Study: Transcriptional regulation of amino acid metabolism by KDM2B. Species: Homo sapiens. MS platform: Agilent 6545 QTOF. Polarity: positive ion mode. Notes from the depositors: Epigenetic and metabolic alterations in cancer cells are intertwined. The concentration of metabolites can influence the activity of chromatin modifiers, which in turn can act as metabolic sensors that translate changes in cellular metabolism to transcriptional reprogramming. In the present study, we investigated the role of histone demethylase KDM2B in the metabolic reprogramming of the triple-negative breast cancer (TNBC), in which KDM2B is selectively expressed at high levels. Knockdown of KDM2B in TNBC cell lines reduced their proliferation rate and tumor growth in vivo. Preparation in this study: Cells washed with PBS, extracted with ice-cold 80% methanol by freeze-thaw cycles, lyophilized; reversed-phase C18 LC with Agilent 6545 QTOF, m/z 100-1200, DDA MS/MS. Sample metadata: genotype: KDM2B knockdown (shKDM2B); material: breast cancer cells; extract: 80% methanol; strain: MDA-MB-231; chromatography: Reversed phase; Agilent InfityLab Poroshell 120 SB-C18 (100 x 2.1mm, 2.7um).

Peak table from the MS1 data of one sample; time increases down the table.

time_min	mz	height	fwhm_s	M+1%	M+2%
2.02	207.1334	1.5e5	4	-	-
2.03	158.0924	2.1e5	3	-	-
2.04	178.0858	2.7e5	7	-	-
2.04	181.0526	2.1e5	4	-	-
2.04	148.9756	1.7e5	11	-	-
2.05	319.1129	1.8e5	4	-	-
2.05	341.0943	1.5e5	4	-	-
2.06	380.1110	4.2e5	5	16	-
2.06	104.1072	3.7e5	6	-	-
2.07	102.0552	1.5e6	8	-	-
2.07	333.5375	4.0e5	5	-	-
2.07	919.2336	3.5e5	3	52	-
2.07	667.0775	3.4e5	6	32	42
2.07	340.0804	2.8e5	6	-	-
2.07	322.1056	2.5e5	3	-	-
2.07	297.1080	2.0e5	4	-	-
2.07	484.1162	1.8e5	5	30	-
2.09	148.0603	1.1e6	6	-	-
2.09	228.0261	1.1e6	6	7	-
2.09	326.0561	5.2e5	6	23	-
2.09	334.0416	5.0e5	6	32	-
2.09	184.0728	5.0e5	7	-	-
2.09	666.0685	4.3e5	6	-	-
2.09	248.1485	3.6e5	4	-	-
2.09	639.6155	3.3e5	4	73	-
2.09	335.0425	2.9e5	6	35	-
2.09	379.1342	2.7e5	4	-	-
2.09	651.1084	1.9e5	6	24	-
2.09	919.7372	1.9e5	3	96	-
2.09	315.0799	1.6e5	7	-	-
2.09	339.0555	1.5e5	5	-	-
2.10	153.0405	1.4e6	5	-	-
2.10	429.1181	9.3e5	4	32	-
2.10	338.1009	6.0e5	5	-	-
2.10	104.0707	2.8e5	6	-	-
2.10	587.0357	2.5e5	5	57	-
2.10	324.0861	2.0e5	5	-	-
2.10	306.1292	2.0e5	5	-	-
2.10	310.0860	1.9e5	6	-	-
2.10	288.9877	1.9e5	6	-	-
2.10	206.0477	1.7e5	4	-	-
2.11	267.0582	9.6e5	3	-	-
2.11	408.1972	9.2e5	4	18	-
2.11	276.1185	2.2e5	6	-	-
2.11	251.1232	2.0e5	6	-	-
2.11	160.0965	2.0e5	8	-	-
2.11	364.1163	2.0e5	5	-	-
2.14	118.0863	1.2e6	94	-	-
2.14	133.0791	1.0e6	39	-	-
2.14	248.0315	4.5e5	6	-	-
2.14	132.1017	4.3e5	15	-	-
2.14	232.0245	3.2e5	5	9	-
2.14	266.0417	2.8e5	6	-	-
2.14	280.0573	1.7e5	5	-	-
2.16	348.1395	3.1e5	5	21	-
2.16	139.0863	1.7e5	28	-	-
2.16	237.0898	1.7e5	4	-	-
2.16	129.0545	1.5e5	26	-	-
2.17	267.1449	1.1e6	4	-	-
2.17	115.0390	2.7e5	8	-	-
2.17	304.0653	2.7e5	6	14	-
2.17	166.0859	1.7e5	4	-	-
2.17	301.0515	1.6e5	5	-	-
2.18	437.1325	6.3e5	6	18	3
2.18	303.1844	4.7e5	8	-	-
2.18	205.1179	2.4e5	3	-	-
2.18	141.0155	2.4e5	4	-	-
2.18	124.0392	1.8e5	6	-	-
2.18	464.3726	1.7e5	37	32	-
2.19	120.9808	4.2e5	12	-	-
2.19	194.1171	3.7e5	31	-	-
2.19	249.0534	3.1e5	5	-	-
2.19	277.0847	2.4e5	4	12	-
2.19	295.0950	1.6e5	6	-	-
2.20	199.1801	2.6e5	75	-	-
2.22	102.1280	1.2e6	7	-	-
2.22	89.0713	2.5e5	4	-	-
2.22	158.0960	1.6e5	15	-	-
2.23	185.1642	1.5e6	5	9	-
2.23	104.1072	3.3e5	5	-	-
2.24	320.0905	1.4e6	5	10	-
2.24	503.1505	8.2e5	4	23	5
2.24	269.1599	2.4e5	5	-	-
2.24	384.6784	2.0e5	3	-	-
2.24	342.0716	1.8e5	4	-	-
2.25	226.0446	4.1e5	7	-	-
2.25	290.1342	2.0e5	4	-	-
2.26	121.0647	9.1e5	5	-	-
2.26	117.1023	5.5e5	205	-	-
2.26	220.0363	4.9e5	6	-	-
2.26	305.0975	4.6e5	6	16	-
2.26	266.0327	4.6e5	7	13	-
2.26	486.1718	3.0e5	4	22	-
2.26	227.1383	2.8e5	7	-	-
2.26	208.0631	2.6e5	6	-	-
2.26	221.0919	2.5e5	5	-	-
2.26	109.0649	2.4e5	5	-	-
2.26	463.0769	1.7e5	4	-	-
2.26	157.1220	1.5e5	33	-	-
2.26	129.0909	1.4e5	6	-	-
2.26	375.2226	1.4e5	5	-	-
2.27	282.0056	5.4e5	6	15	31
2.27	313.0238	4.7e5	6	11	-
2.27	262.0374	4.2e5	6	-	-
2.27	107.0491	3.6e5	5	-	-
2.27	462.0716	2.9e5	5	-	-
2.27	689.0746	2.3e5	5	-	-
2.27	280.9976	1.6e5	6	-	-
2.27	334.0286	1.6e5	3	-	-
2.27	326.1229	1.6e5	8	-	-
2.27	366.1150	1.5e5	8	-	-
2.27	299.0077	1.4e5	6	-	-
2.28	383.1124	1.4e6	3	16	-
2.28	477.1462	8.1e5	4	20	-
2.28	318.0540	6.9e5	4	-	-
2.28	241.1541	2.7e5	21	-	-
2.28	87.0809	2.6e5	42	-	-
2.28	189.1229	2.5e5	4	-	-
2.28	423.1054	1.9e5	3	-	-
2.30	407.1094	2.6e5	4	-	-
2.30	152.0704	1.5e5	18	-	-
2.30	415.1386	1.4e5	3	-	-
2.31	247.1282	4.1e5	4	-	-
2.33	360.0825	4.6e5	5	-	-
2.33	352.1162	3.7e5	4	13	-
2.33	775.2103	3.1e5	6	37	16
2.33	405.1435	1.7e5	4	15	-
2.33	198.0968	1.5e5	15	-	-
2.34	104.1071	4.0e5	13	-	-
2.34	246.1444	1.7e5	5	-	-
2.36	90.0554	1.3e6	6	-	-
2.36	177.1232	7.3e5	5	-	-
2.36	102.9705	5.2e5	124	-	-
2.36	389.1076	3.8e5	6	24	-
2.37	102.0552	1.1e6	27	-	-
2.37	154.0472	7.7e5	4	-	-
2.37	158.0808	2.5e5	5	-	-
2.37	192.0319	2.3e5	13	-	-
2.37	259.0915	2.3e5	5	-	-
2.38	233.1490	1.9e5	3	-	-
2.39	113.0598	1.7e5	22	-	-
2.40	515.1100	2.2e5	6	18	-
2.43	120.9809	4.5e5	83	-	-
2.44	233.1128	3.6e5	4	-	-
2.46	136.9528	3.0e5	51	-	-
2.48	247.1283	7.6e5	4	13	-
2.48	219.1334	2.7e5	4	-	-
2.48	162.9685	2.3e5	5	-	-
2.48	159.9689	2.2e5	140	-	-
2.48	258.1077	2.2e5	4	-	-
2.48	112.0506	1.5e5	3	-	-
2.49	322.1058	5.7e5	5	-	-
2.49	260.1598	4.0e5	3	-	-
2.49	237.0863	3.2e5	4	-	-
2.49	191.1458	2.2e5	41	-	-
2.50	277.0237	2.5e5	8	-	-
2.50	158.0961	1.5e5	15	-	-
2.51	216.0538	2.2e5	8	-	-
2.51	177.1593	2.2e5	8	-	-
2.52	285.1775	6.3e5	4	-	-
2.52	232.0260	4.8e5	7	-	-
2.52	311.1233	3.7e5	4	-	-
2.52	447.2010	3.7e5	4	37	-
2.52	362.1128	3.6e5	5	-	-
2.52	347.1486	2.4e5	4	-	-
2.52	184.0729	2.0e5	28	-	-
2.52	483.1786	1.4e5	5	-	-
2.53	115.0755	5.3e5	8	-	-
2.53	639.0959	1.9e5	4	-	-
2.53	578.2955	1.9e5	4	-	-
2.53	578.4414	1.6e5	5	-	-
2.53	255.0968	1.5e5	4	-	-
2.53	363.1203	1.5e5	5	-	-
2.53	234.0264	1.4e5	7	-	-
2.54	176.0373	3.9e5	5	-	-
2.54	351.1754	1.7e5	4	-	-
2.54	95.0859	1.6e5	92	-	-
2.56	278.1237	2.3e5	5	-	-
2.56	164.0914	1.7e5	24	-	-
2.57	220.0812	3.7e5	6	-	-
2.57	97.0651	1.9e5	52	-	-
2.58	191.9714	2.5e5	171	-	-
2.59	149.9608	8.4e5	96	-	-
2.59	297.0566	2.2e5	6	-	-
2.60	433.3306	2.1e5	78	-	-
2.60	139.0864	1.5e5	32	-	-
2.61	192.0863	4.5e5	6	-	-
2.61	362.1554	2.3e5	4	-	-
2.61	464.3723	1.7e5	7	29	-
2.63	180.0861	3.0e5	10	-	-
2.63	90.9481	2.4e5	70	-	-
2.64	455.0887	1.6e5	6	17	-
2.64	371.6038	1.5e5	5	44	-
2.65	233.1492	8.8e5	5	-	-
2.65	177.9556	4.9e5	125	-	-
2.65	167.9712	4.2e5	106	-	-
2.65	314.0911	2.6e5	8	-	-
2.66	175.9848	2.7e5	6	-	-
2.67	294.0999	3.6e5	5	-	-
2.67	334.1602	1.4e5	6	-	-
